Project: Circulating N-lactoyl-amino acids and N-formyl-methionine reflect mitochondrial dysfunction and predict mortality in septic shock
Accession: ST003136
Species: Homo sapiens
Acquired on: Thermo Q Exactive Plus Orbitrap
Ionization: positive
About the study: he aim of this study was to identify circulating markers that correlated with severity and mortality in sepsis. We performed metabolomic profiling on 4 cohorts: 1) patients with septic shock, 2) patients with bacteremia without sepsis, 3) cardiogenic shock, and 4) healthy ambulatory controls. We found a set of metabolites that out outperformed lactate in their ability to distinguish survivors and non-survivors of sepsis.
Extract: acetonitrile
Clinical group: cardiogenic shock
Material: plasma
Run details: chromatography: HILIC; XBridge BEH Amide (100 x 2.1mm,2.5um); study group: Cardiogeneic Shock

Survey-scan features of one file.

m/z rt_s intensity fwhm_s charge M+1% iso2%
200.141 112 1.9e5 11 - - -
394.295 112 1.6e5 10 - - -
498.107 112 1.3e5 7 - - -
500.105 112 1.3e5 6 - - -
872.768 112 1.0e5 19 - - -
845.655 112 7.9e4 16 - - -
247.065 114 6.4e5 13 1 11 -
225.999 114 3.1e5 25 - - -
245.103 114 2.8e5 16 - - -
144.102 114 2.6e5 13 - - -
874.783 114 1.9e5 23 1 53 -
233.103 114 1.8e5 13 - - -
122.058 114 1.7e5 11 - - -
330.246 114 1.6e5 8 - - -
361.183 114 1.1e5 8 - - -
83.049 114 9.0e4 14 - - -
219.096 114 8.6e4 16 - - -
184.068 114 7.7e4 13 - - -
332.261 114 5.5e4 14 - - -
192.159 115 4.1e5 17 - - -
358.295 115 3.0e5 8 - - -
245.070 115 2.7e5 11 - - -
570.355 115 1.7e5 28 - - -
139.086 115 1.2e5 11 - - -
305.117 115 1.1e5 6 - - -
392.279 115 1.1e5 6 - - -
585.265 115 7.7e4 17 - - -
368.279 116 6.0e5 23 1 21 -
141.066 116 2.5e5 13 - - -
104.107 116 1.8e5 5 - - -
207.059 118 2.9e5 18 - - -
146.071 118 1.6e5 12 - - -
215.110 118 1.2e5 14 - - -
133.101 120 4.3e5 14 1 16 -
195.123 120 3.9e5 11 - - -
300.201 120 1.8e5 16 - - -
285.228 120 1.2e5 13 - - -
344.227 120 1.1e5 13 - - -
158.060 120 1.1e5 23 - - -
283.175 120 9.0e4 14 - - -
432.280 120 8.4e4 14 - - -
95.085 120 7.9e4 20 - - -
190.090 120 7.5e4 10 - - -
275.039 120 7.3e4 27 - - -
602.392 120 6.9e4 8 - - -
228.232 120 6.0e4 33 - - -
169.133 120 5.7e4 25 - - -
759.633 120 5.0e4 8 - - -
772.583 120 4.3e4 6 - - -
225.069 120 4.0e4 6 - - -
87.510 120 3.6e4 7 - - -
227.175 121 1.0e6 13 1 14 -
239.149 121 2.2e5 13 - - -
313.143 121 1.9e5 219 - - -
582.423 121 1.7e5 11 - - -
566.321 121 1.7e5 27 1 35 -
169.035 121 1.3e5 12 - - -
173.071 121 1.2e5 38 - - -
298.096 121 9.4e4 12 - - -
84.284 121 9.2e4 10 - - -
76.076 121 6.7e4 11 - - -
476.306 121 6.3e4 13 - - -
304.230 121 5.5e4 18 - - -
328.034 121 5.0e4 35 - - -
138.066 121 4.7e4 24 - - -
900.798 121 4.4e4 19 - - -
89.071 121 3.8e4 12 - - -
125.107 122 6.3e5 7 1 10 -
185.137 122 1.3e5 11 - - -
96.044 122 1.0e5 11 - - -
89.060 122 9.1e4 11 - - -
575.372 122 8.3e4 10 - - -
483.296 122 7.9e4 6 - - -
735.571 122 6.2e4 17 - - -
256.175 122 6.2e4 11 - - -
230.140 122 4.9e4 7 - - -
146.980 122 4.1e4 16 - - -
228.088 122 4.1e4 6 - - -
315.134 122 4.1e4 10 - - -
344.279 123 8.3e5 24 - - -
243.181 123 7.4e5 12 1 15 -
207.110 123 6.0e5 12 1 13 -
151.096 123 5.5e5 11 1 7 -
356.279 123 3.4e5 25 1 26 -
302.215 123 2.4e5 24 - - -
203.081 123 1.5e5 12 - - -
165.066 123 1.3e5 12 - - -
627.534 123 1.2e5 10 1 42 -
142.086 123 1.2e5 12 - - -
905.592 123 7.6e4 10 - - -
165.091 123 6.7e4 31 - - -
462.201 123 6.4e4 30 - - -
815.690 123 6.0e4 17 - - -
787.662 123 5.2e4 20 - - -
167.118 123 4.7e4 11 - - -
205.093 123 4.0e4 8 - - -
226.180 125 3.7e5 19 1 12 40
143.118 125 3.2e5 12 - - -
244.191 125 2.9e5 20 - - -
79.021 125 2.2e5 10 - - -
203.085 125 2.2e5 12 - - -
186.126 125 1.9e5 11 - - -
589.302 125 1.8e5 10 1 43 -
223.084 125 1.4e5 13 - - -
168.123 125 1.3e5 11 - - -
388.254 125 1.1e5 14 - - -
203.106 125 8.7e4 11 - - -
303.170 125 7.5e4 8 - - -
799.667 125 7.2e4 19 - - -
172.071 125 6.0e4 33 - - -
133.086 125 5.5e4 8 - - -
195.088 125 4.8e4 28 - - -
287.114 125 4.6e4 13 - - -
387.213 125 4.5e4 10 - - -
75.055 126 3.6e5 5 - - -
251.175 126 2.3e5 14 1 22 -
203.102 126 1.6e5 7 - - -
780.455 126 1.4e5 14 1 37 -
199.108 126 8.9e4 12 - - -
247.082 126 7.0e4 13 - - -
203.189 126 3.9e4 7 - - -
173.128 127 1.6e5 12 - - -
89.038 127 1.2e5 11 - - -
261.146 127 3.8e4 12 - - -
204.090 128 4.5e5 12 - - -
104.107 128 2.7e5 11 - - -
225.074 128 2.2e5 13 - - -
131.060 128 2.0e5 14 - - -
496.370 128 1.8e5 11 - - -
137.063 128 1.2e5 12 - - -
484.092 128 9.7e4 25 - - -
145.063 128 8.8e4 13 - - -
202.085 128 5.4e4 12 - - -
119.053 128 5.3e4 7 - - -
504.342 128 5.2e4 13 - - -
603.534 128 4.9e4 8 - - -
271.242 129 3.1e5 28 1 27 -
366.263 129 1.3e5 22 - - -
544.132 129 6.6e4 23 - - -
466.329 129 6.1e4 12 - - -
135.080 129 5.6e4 25 - - -
202.144 129 5.5e4 22 - - -
134.117 129 4.5e4 64 - - -
159.113 129 4.4e4 50 - - -
75.055 131 6.6e5 7 - - -
350.070 131 2.1e5 27 - - -
99.044 131 8.9e4 11 - - -
572.369 131 6.7e4 27 - - -
132.068 131 5.5e4 12 - - -
538.387 131 5.0e4 11 - - -
600.281 131 4.8e4 58 - - -
87.044 131 4.4e4 6 - - -
200.128 131 4.2e4 17 - - -
205.195 131 4.0e4 8 - - -
126.895 131 3.8e4 8 - - -
480.344 132 5.6e5 25 1 33 -
506.359 132 7.5e4 22 - - -
492.308 132 3.8e4 11 - - -
124.897 132 3.7e4 7 - - -
464.313 132 3.7e4 12 - - -
509.344 132 3.7e4 17 - - -
277.036 132 3.6e4 27 - - -
169.097 133 6.5e5 17 - - -
104.071 133 6.1e5 10 - - -
123.047 133 2.9e5 10 - - -
72.081 133 2.6e5 38 - - -
125.000 133 1.8e5 6 - - -
548.371 133 1.4e5 20 - - -
352.067 133 1.4e5 24 - - -
333.144 133 1.4e5 25 - - -
658.286 133 1.3e5 27 1 42 -
478.329 133 1.3e5 12 - - -
171.063 133 7.2e4 13 - - -
211.108 133 6.7e4 14 - - -
195.113 133 6.3e4 13 - - -
81.070 133 5.2e4 25 - - -
511.395 133 4.8e4 13 - - -
486.088 133 4.6e4 22 - - -
512.268 133 4.2e4 8 - - -
158.976 133 4.1e4 12 - - -
118.068 133 3.9e4 59 - - -
123.117 133 3.8e4 6 - - -
367.267 133 3.7e4 10 - - -
155.081 133 3.7e4 17 - - -
135.047 133 3.7e4 10 - - -
568.339 134 7.7e5 24 1 36 -
130.159 134 4.4e5 8 1 11 -
496.310 134 4.4e5 22 1 17 -
130.086 134 3.0e5 5 - - -
154.063 134 3.0e5 8 1 11 -
194.104 134 2.9e5 11 - - -
543.129 134 2.6e5 28 - - -
98.984 134 1.8e5 30 - - -
167.074 134 1.5e5 12 - - -
113.071 134 1.3e5 14 - - -
194.092 134 9.4e4 12 - - -
128.071 134 9.0e4 22 - - -
550.386 134 8.5e4 22 - - -
164.074 134 7.7e4 11 - - -
414.321 134 6.8e4 22 - - -
478.197 134 6.3e4 22 - - -
181.170 134 6.3e4 14 - - -
85.028 134 5.3e4 14 - - -
351.074 134 5.1e4 19 - - -
239.139 134 4.9e4 20 - - -
275.114 134 4.7e4 18 - - -
410.290 134 4.7e4 16 - - -
500.351 134 4.6e4 16 - - -
471.197 134 4.5e4 12 - - -
526.103 134 4.3e4 20 - - -
140.011 134 4.1e4 17 - - -
329.005 134 3.7e4 18 - - -
149.063 134 3.6e4 12 - - -
275.273 134 3.6e4 26 - - -
563.329 134 3.6e4 8 - - -
86.096 135 3.2e5 68 - - -
166.086 135 1.6e5 13 - - -
496.388 135 1.4e5 24 - - -
352.165 135 6.8e4 27 - - -
583.426 135 5.3e4 7 - - -
443.352 135 4.0e4 11 - - -
496.399 137 8.0e4 28 - - -
153.003 137 5.7e4 13 - - -
87.055 137 5.5e4 75 - - -
602.393 137 5.3e4 7 - - -
528.308 137 4.2e4 13 - - -
130.159 138 3.6e5 7 1 13 -
125.000 138 1.8e5 8 - - -
510.393 138 1.1e5 23 - - -
580.409 138 1.0e5 11 - - -
110.060 138 7.4e4 19 - - -
196.072 138 7.1e4 16 - - -
416.337 138 5.8e4 28 - - -
478.322 138 5.7e4 11 - - -
989.655 138 4.6e4 13 - - -
127.050 138 3.9e4 22 - - -
187.126 138 3.9e4 22 - - -
185.077 138 3.7e4 14 - - -
339.134 138 3.6e4 13 - - -
510.355 139 6.2e5 25 1 30 -
173.078 139 4.5e5 11 - - -
340.248 139 3.3e5 24 1 24 -
483.364 139 2.1e5 23 - - -
508.340 139 1.3e5 17 - - -
438.297 139 8.4e4 25 - - -
251.128 139 7.9e4 24 - - -
170.100 139 6.5e4 14 - - -
279.159 139 5.6e4 34 - - -
153.044 139 4.1e4 14 - - -
452.277 139 3.7e4 16 - - -
124.039 139 3.6e4 63 - - -
554.392 140 8.9e5 11 1 27 6
991.671 140 6.0e5 16 1 48 -
359.221 140 5.8e5 27 1 29 -
130.086 140 4.8e5 12 1 9 -
183.113 140 4.1e5 12 1 11 -
508.376 140 3.8e5 27 1 33 -
578.392 140 2.7e5 10 1 28 -
597.286 140 2.5e5 44 - - -
558.295 140 1.9e5 11 1 26 -
153.074 140 1.7e5 16 - - -
108.044 140 1.7e5 13 - - -
500.087 140 1.6e5 22 1 24 78
127.087 140 1.4e5 16 - - -
124.083 140 1.0e5 24 - - -
560.311 140 9.4e4 8 - - -
176.071 140 9.3e4 16 - - -
133.086 140 7.1e4 11 - - -
259.177 140 7.0e4 10 - - -
144.982 140 6.7e4 64 - - -
112.076 140 5.0e4 10 - - -
479.332 140 4.5e4 7 - - -
328.248 141 8.6e5 28 1 21 -
482.324 141 8.1e5 23 1 25 -
177.066 141 7.8e5 11 1 10 -
534.295 141 6.8e5 11 1 33 8
80.049 141 5.4e5 48 - - -
338.232 141 3.5e5 28 1 27 -
526.292 141 3.4e5 25 1 36 -
104.107 141 3.4e5 15 - - -
307.028 141 1.8e5 23 1 21 66
241.093 141 1.3e5 12 - - -
223.119 141 1.0e5 13 - - -
412.305 141 1.0e5 28 - - -
191.022 141 1.0e5 12 - - -
483.061 141 7.8e4 25 - - -
232.097 141 5.9e4 21 - - -
92.049 141 5.8e4 10 - - -
305.124 141 5.7e4 21 - - -
495.973 141 5.4e4 8 - - -
162.055 141 4.8e4 24 - - -
276.199 141 4.5e4 11 - - -
123.092 141 4.3e4 15 - - -
212.164 141 3.8e4 11 - - -
482.360 143 7.3e5 23 - - -
502.292 143 4.8e5 23 1 35 -
178.086 143 2.7e5 14 - - -
479.296 143 1.7e5 23 - - -
130.065 143 1.5e5 18 - - -
151.061 143 1.4e5 7 - - -
540.365 143 1.4e5 16 - - -
481.312 143 9.8e4 21 - - -
484.364 143 7.4e4 12 - - -
531.110 143 6.9e4 24 - - -
218.150 143 6.0e4 10 - - -
238.107 143 5.0e4 15 - - -
552.378 143 4.8e4 10 - - -
243.134 143 3.9e4 15 - - -
466.291 143 3.8e4 13 - - -
115.087 143 3.6e4 52 - - -
336.055 143 3.6e4 21 - - -
247.008 143 3.6e4 21 - - -
154.086 144 7.1e4 19 - - -
528.337 144 5.9e4 18 - - -
263.114 144 5.8e4 11 - - -
485.058 144 4.4e4 17 - - -
194.081 145 2.3e5 16 - - -
280.263 145 1.3e5 37 - - -
147.076 145 7.8e4 9 - - -
160.097 146 7.0e5 10 1 8 -
454.292 146 4.9e5 22 1 24 -
480.309 146 3.4e5 23 - - -
129.066 146 1.6e5 10 - - -
134.081 146 1.5e5 6 - - -
274.183 146 1.4e5 23 - - -
490.290 146 1.3e5 12 1 32 -
279.170 146 1.1e5 15 - - -
119.086 146 1.1e5 12 - - -
104.992 146 9.9e4 16 - - -
142.086 146 9.3e4 16 - - -
316.240 146 9.3e4 23 - - -
94.065 146 9.2e4 16 - - -
177.077 146 8.8e4 10 - - -
106.086 146 8.0e4 7 - - -
504.307 146 8.0e4 12 - - -
182.078 146 7.9e4 9 - - -
505.042 146 7.3e4 12 - - -
318.254 146 7.2e4 23 - - -
325.216 146 7.0e4 30 - - -
736.401 146 6.8e4 6 - - -
504.341 146 6.1e4 7 - - -
157.097 146 6.0e4 14 - - -
476.275 146 5.8e4 19 - - -
251.077 146 5.5e4 9 - - -
232.085 146 5.3e4 9 - - -
532.359 146 5.3e4 12 - - -
220.085 146 5.1e4 9 - - -
137.046 146 5.0e4 11 - - -
507.040 146 4.8e4 16 - - -
148.097 146 4.6e4 9 - - -
524.275 146 4.4e4 9 - - -
85.040 146 4.1e4 63 - - -
172.097 146 4.1e4 14 - - -
318.181 146 4.0e4 25 - - -
389.309 146 4.0e4 26 - - -
179.089 146 3.9e4 10 - - -
541.369 146 3.7e4 26 - - -
478.293 148 7.1e5 23 - - -
168.065 148 3.7e5 10 1 10 -
150.055 148 2.5e5 11 - - -
145.097 148 1.2e5 11 - - -
109.032 148 7.5e4 6 - - -
500.275 148 7.5e4 18 1 30 -
147.055 148 7.3e4 27 - - -
370.204 148 5.5e4 26 - - -
223.105 148 4.3e4 12 - - -
195.124 148 3.6e4 14 - - -
967.636 149 4.3e4 15 - - -
384.274 151 1.5e5 33 - - -
96.044 153 3.6e5 14 - - -
167.079 153 2.0e5 10 - - -
253.069 154 1.0e5 22 - - -
85.028 154 7.4e4 19 - - -
155.154 154 5.3e4 16 - - -
613.299 154 4.1e4 21 - - -
120.081 154 3.5e4 45 - - -
312.217 155 7.9e5 24 1 19 -
172.040 155 5.2e5 5 - - -
208.118 155 5.0e5 11 1 8 -
302.232 155 3.8e5 23 1 16 -
386.290 155 2.9e5 32 1 23 -
388.306 155 1.7e5 29 - - -
261.098 155 1.6e5 14 1 16 -
336.217 155 1.1e5 22 - - -
305.157 155 1.1e5 12 - - -
259.129 155 6.7e4 9 - - -
533.293 155 6.0e4 16 - - -
234.043 155 6.0e4 14 - - -
382.259 155 3.7e4 20 - - -
102.066 156 5.3e5 12 1 4 -
190.107 156 1.2e5 11 - - -
167.093 159 5.2e5 5 - - -
86.060 159 3.7e5 22 1 6 8
150.058 159 2.3e5 12 - - -
188.014 159 3.7e4 10 - - -
534.329 160 2.2e5 32 - - -
232.064 160 1.1e5 12 - - -
899.635 160 6.5e4 32 1 58 -
181.108 160 4.7e4 11 - - -
90.037 160 3.6e4 12 - - -
